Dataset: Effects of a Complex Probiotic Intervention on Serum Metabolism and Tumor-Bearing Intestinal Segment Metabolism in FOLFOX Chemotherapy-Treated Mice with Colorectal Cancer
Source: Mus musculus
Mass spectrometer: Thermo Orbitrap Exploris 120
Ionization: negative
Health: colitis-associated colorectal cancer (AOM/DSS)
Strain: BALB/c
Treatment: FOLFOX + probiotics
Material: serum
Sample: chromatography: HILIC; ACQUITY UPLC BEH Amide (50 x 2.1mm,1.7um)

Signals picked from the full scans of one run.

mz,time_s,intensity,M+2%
864.572,19,6.3e7,-
840.572,19,3.2e7,-
868.603,19,3.2e7,-
892.603,19,2.9e7,-
746.510,19,8.1e6,-
237.148,19,2.7e6,-
1063.810,19,2.2e6,-
844.603,20,3.9e7,-
405.226,20,3.4e6,-
129.055,20,5.4e7,-
819.548,20,5.3e6,-
761.578,20,5.3e6,-
110.975,20,3.9e6,-
843.547,20,2.3e6,-
249.006,21,1.9e7,-
1038.804,21,6.5e6,-
1088.820,21,6.2e6,-
1064.819,21,6.1e6,-
1040.819,21,6.1e6,-
1084.790,21,5.0e6,-
1066.834,21,4.7e6,-
1087.808,21,3.5e6,-
1090.833,21,3.5e6,-
1062.802,21,3.4e6,-
1068.848,21,3.2e6,-
983.811,21,2.9e6,-
1061.794,21,2.5e6,-
254.980,22,1.0e8,4
335.078,22,2.1e7,-
295.263,22,9.6e6,-
377.235,22,7.7e6,-
334.081,22,6.0e6,-
375.220,22,4.8e6,-
1112.821,22,4.2e6,73
175.024,22,3.5e6,-
627.460,22,3.1e6,-
1132.790,22,2.4e6,-
379.251,22,2.3e6,-
281.247,22,1.7e9,-
429.194,22,1.9e7,-
673.444,22,8.2e6,18
363.208,22,2.4e6,-
279.232,23,1.6e9,2
327.232,23,1.1e9,2
283.263,23,3.7e8,-
655.470,23,8.1e7,18
561.487,23,6.7e7,-
559.471,23,3.9e7,-
631.470,23,2.1e7,17
607.471,23,1.9e7,-
609.486,23,1.7e7,-
566.521,23,8.6e6,-
267.231,23,8.1e6,-
330.173,23,7.4e6,-
325.216,23,5.2e6,-
611.501,23,4.7e6,-
332.189,23,4.5e6,-
629.453,23,3.7e6,-
584.474,23,3.4e6,-
677.452,23,3.1e6,-
605.455,23,2.7e6,-
182.045,23,2.4e6,-
284.257,23,2.2e6,-
255.232,24,1.5e9,1
253.216,24,1.5e8,6
427.178,24,9.0e7,-
535.471,24,4.3e7,-
263.022,24,3.7e7,-
511.471,24,2.8e7,-
269.247,24,2.7e7,-
344.152,24,2.6e7,-
251.201,24,2.3e7,-
538.490,24,1.3e7,-
539.502,24,1.1e7,-
401.199,24,8.9e6,-
533.456,24,7.4e6,-
509.456,24,4.9e6,-
425.162,24,4.9e6,-
275.201,24,2.5e6,-
558.458,24,2.3e6,-
227.201,24,1.1e8,-
225.185,24,4.4e7,-
223.169,24,3.8e7,-
516.258,24,2.8e7,-
199.169,24,2.6e7,-
249.185,24,2.4e7,-
468.258,24,1.5e7,-
241.216,24,1.4e7,-
127.998,24,8.4e6,-
351.219,24,6.7e6,-
373.258,24,6.2e6,-
251.015,24,6.0e6,-
397.258,24,4.3e6,-
507.440,24,2.6e6,-
399.274,24,2.4e6,-
319.227,25,5.2e8,-
343.226,25,1.5e8,-
317.211,25,3.6e7,-
271.227,25,2.5e7,-
197.154,25,1.7e7,-
321.242,25,1.4e7,-
205.034,25,1.3e7,-
171.138,25,1.2e7,-
762.504,25,9.2e6,-
790.536,25,6.4e6,-
766.534,25,5.1e6,-
157.123,26,7.2e7,-
297.242,26,4.2e7,-
295.226,26,3.4e7,-
293.211,26,1.6e7,-
773.530,26,1.4e7,27
299.258,26,1.0e7,-
169.123,26,1.0e7,-
335.097,26,7.6e6,-
221.154,26,5.5e6,-
747.514,26,4.8e6,-
254.071,26,3.5e6,-
746.504,26,2.5e6,-
163.039,26,2.1e6,-
129.055,26,9.8e8,-
241.180,26,9.6e7,-
293.174,26,3.3e7,-
887.527,26,2.2e7,-
267.195,26,1.5e7,-
269.211,26,9.7e6,-
335.221,26,6.5e6,-
131.059,26,6.0e6,-
914.644,26,5.2e6,29
831.621,26,4.4e6,-
886.614,26,4.2e6,-
362.019,26,3.6e6,-
863.528,26,3.5e6,-
934.614,26,3.3e6,-
888.625,26,3.1e6,-
281.099,26,2.7e6,-
195.102,26,2.4e6,-
239.164,27,8.6e7,-
431.209,27,7.8e7,3
447.132,27,2.4e7,-
839.527,27,1.5e7,-
158.201,27,7.3e6,-
143.107,27,5.9e6,-
817.538,27,5.4e6,-
758.575,27,5.2e6,-
843.550,27,4.1e6,-
837.513,27,3.2e6,-
938.643,27,3.2e6,-
813.512,27,3.2e6,-
361.237,27,2.2e6,-
971.656,27,2.1e6,-
819.550,27,2.1e6,-
78.918,28,4.6e7,-
793.542,28,6.2e6,-
243.195,28,5.0e6,-
767.528,28,3.9e6,-
443.173,28,3.1e6,-
765.512,28,2.9e6,-
792.531,28,2.6e6,-
427.195,28,2.5e6,-
769.542,28,2.1e6,-
297.133,28,2.9e7,-
213.149,28,1.6e7,-
761.578,28,1.0e7,17
377.059,28,5.6e6,-
379.057,28,5.2e6,-
284.960,28,2.9e6,-
781.483,28,2.1e6,-
286.958,28,2.1e6,-
78.919,29,8.3e7,-
202.050,29,1.4e7,-
357.154,29,7.7e6,-
215.164,29,5.4e6,-
449.149,29,3.6e6,-
313.237,29,2.8e6,-
864.511,29,2.3e6,96
838.476,29,2.3e6,-
884.477,29,2.2e6,88
783.480,29,2.2e6,-
115.040,30,1.6e8,1
80.916,30,9.4e7,-
243.043,30,3.8e6,-
815.528,30,1.5e7,-
359.185,31,9.6e6,-
423.237,31,7.0e6,-
94.980,31,2.3e6,-
847.580,31,2.2e6,-
816.573,32,1.8e7,-
818.588,32,1.2e7,-
117.019,32,2.1e6,-
876.609,32,2.3e6,-
99.178,32,2.2e6,-
141.016,32,2.1e6,-
149.060,33,6.0e6,-
187.133,33,5.2e6,-
895.578,33,5.1e6,24
99.290,33,3.6e6,-
848.576,33,2.9e6,-
115.076,33,2.7e6,-
906.617,33,2.6e6,-
151.051,33,2.1e6,-
892.604,34,2.0e8,18
890.587,34,2.4e7,-
96.512,34,4.6e6,-
248.079,34,2.1e6,-
868.603,34,1.4e8,16
111.019,34,8.2e7,-
878.586,34,7.2e6,20
871.576,34,3.5e6,-
96.623,34,3.0e6,-
864.572,35,2.0e8,21
774.540,35,2.3e7,25
772.525,35,1.9e7,-
96.064,35,9.2e6,-
96.175,35,4.6e6,-
867.546,35,4.5e6,-
854.586,35,4.3e6,21
770.509,35,2.7e6,-
760.526,35,2.3e6,-
810.505,35,2.3e6,-
840.572,36,9.3e7,-
746.510,36,7.4e7,27
722.510,36,2.6e7,15
750.540,36,1.6e7,15
93.397,36,3.8e6,-
843.546,36,2.1e6,-
844.603,36,1.1e8,20
790.535,36,7.1e7,16
788.520,36,4.5e7,-
786.504,36,5.5e6,-
113.024,36,4.8e6,-
117.070,36,4.8e6,-
93.845,36,4.5e6,-
241.082,36,3.0e6,-
87.838,36,2.7e6,-
93.957,36,2.2e6,-
830.588,37,6.0e6,28
814.557,37,3.8e6,-
84.834,37,3.1e6,-
777.521,37,2.2e6,-
816.573,38,2.7e8,-
90.842,38,5.4e6,-
90.954,38,3.0e6,-
762.505,39,2.3e8,23
738.504,39,7.8e7,-
766.535,39,7.5e7,13
740.519,39,3.7e7,-
742.535,39,3.5e7,13
101.024,39,1.1e7,-
90.731,39,1.1e7,-
84.723,39,1.1e7,-
117.070,39,1.0e7,-
165.055,39,7.4e6,-
819.548,39,6.9e6,-
239.128,39,5.8e6,-
776.519,39,4.6e6,-
700.525,39,4.1e6,12
501.298,39,3.7e6,-
82.056,39,3.3e6,-
736.489,39,3.3e6,-
698.510,39,3.1e6,-
85.171,39,3.0e6,-
752.518,39,2.9e6,21
760.488,39,2.8e6,-
726.540,39,2.5e6,-
714.505,40,3.9e7,24
281.247,40,2.2e7,-
255.232,40,2.2e7,2
279.232,40,1.8e7,-
283.263,40,1.1e7,-
307.093,40,1.1e7,-
329.174,40,1.0e7,-
331.190,40,9.1e6,-
860.561,40,7.1e6,-
89.024,40,5.5e6,-
171.102,40,5.4e6,-
899.562,40,4.6e6,15
327.231,40,4.0e6,-
188.071,40,3.8e6,-
883.530,40,3.5e6,20
463.341,40,3.4e6,-
177.040,40,2.5e6,-
509.237,40,2.1e6,-
159.102,40,1.2e7,-
792.573,40,7.3e6,10
113.024,40,7.1e6,-
121.029,40,5.7e6,-
87.008,40,4.2e6,-
131.034,40,3.4e6,-
75.008,40,3.2e6,-
119.976,40,2.7e6,-
99.008,40,2.2e6,-
85.029,40,2.1e6,-
498.288,41,9.4e6,9
257.175,41,4.6e6,-
990.578,41,2.5e6,-
227.066,42,3.9e7,-
287.087,42,1.5e7,-
111.019,42,1.2e7,-
331.077,42,6.4e6,-
984.625,42,4.5e6,-
103.003,42,3.8e6,-
263.043,42,3.7e6,34
290.062,42,2.4e6,-
131.071,42,1.5e7,-
122.975,42,2.9e6,-
447.204,42,2.8e6,-
225.112,43,2.8e6,-
113.024,44,5.1e6,-
94.980,44,2.7e6,-
242.175,44,3.3e6,-
87.008,45,4.9e7,-
872.598,47,3.8e6,-
846.577,47,3.3e6,-
507.271,47,2.7e6,-
845.569,47,2.5e6,-
844.566,49,4.5e6,-
278.051,50,2.1e6,-
341.268,50,2.6e6,-
321.136,51,3.2e6,-
88.012,51,3.0e6,-
129.019,52,4.1e6,-
254.014,52,2.3e6,-
87.008,53,8.6e7,-
191.019,55,5.0e6,-
954.590,56,4.6e6,-
956.604,56,2.7e6,18
165.005,56,2.6e6,-
197.031,56,1.7e8,1
417.051,56,8.6e6,-
433.025,56,6.8e6,8
982.621,56,3.1e6,27
198.028,56,2.7e6,-
154.025,56,2.1e6,-
212.001,58,2.8e6,-
204.066,59,1.0e7,-
117.055,59,4.1e7,-
141.016,62,2.8e6,-
71.014,65,3.7e6,-
267.107,65,3.4e6,-
149.045,66,2.1e7,1
89.024,66,1.0e7,-
131.034,66,5.0e6,-
299.097,66,2.7e6,-
209.066,67,6.6e6,-
124.991,67,2.9e6,-
361.201,67,3.7e6,-
243.061,68,2.7e7,1
226.011,68,3.8e6,31
279.038,69,1.0e8,32
185.021,69,4.1e7,33
306.057,69,9.5e6,2
792.529,69,4.6e6,-
820.560,69,3.8e6,48
840.529,69,3.1e6,43
794.541,69,2.5e6,37
844.559,69,2.3e6,51
284.088,70,9.2e6,1
320.064,70,7.1e6,32
92.928,70,2.9e6,-
108.901,70,2.6e6,-
135.031,73,2.2e7,-
281.053,75,3.1e7,32
208.985,75,3.4e6,32
171.007,75,2.3e7,34
226.995,75,9.4e6,31
135.031,76,1.1e8,-
124.991,76,1.5e7,5
213.016,76,5.9e6,41
124.991,87,7.6e6,-
157.036,91,1.2e8,1
193.013,91,8.4e6,35
114.030,91,4.7e6,-
97.004,91,3.0e6,-
841.596,93,6.4e6,44
839.581,94,5.3e6,-
739.551,99,6.1e6,-
166.017,100,9.7e6,-
206.081,100,7.2e6,-
117.019,100,6.3e6,-
152.002,100,5.7e6,-
172.097,100,4.8e6,-
215.072,101,4.1e7,-
847.643,101,1.1e7,42
214.076,101,9.8e6,-
845.628,101,8.3e6,-
89.024,101,8.1e6,-
221.029,101,4.7e6,-
167.020,101,4.6e6,-
819.612,101,3.6e6,49
258.991,101,3.1e6,-
817.596,101,3.1e6,-
103.040,101,1.9e8,1
765.564,101,4.7e7,38
763.549,101,3.2e7,-
181.050,101,1.4e7,-
300.038,101,9.8e6,-
741.540,101,9.1e6,7
139.984,101,7.7e6,-
791.580,101,5.9e6,-
210.043,101,5.6e6,-
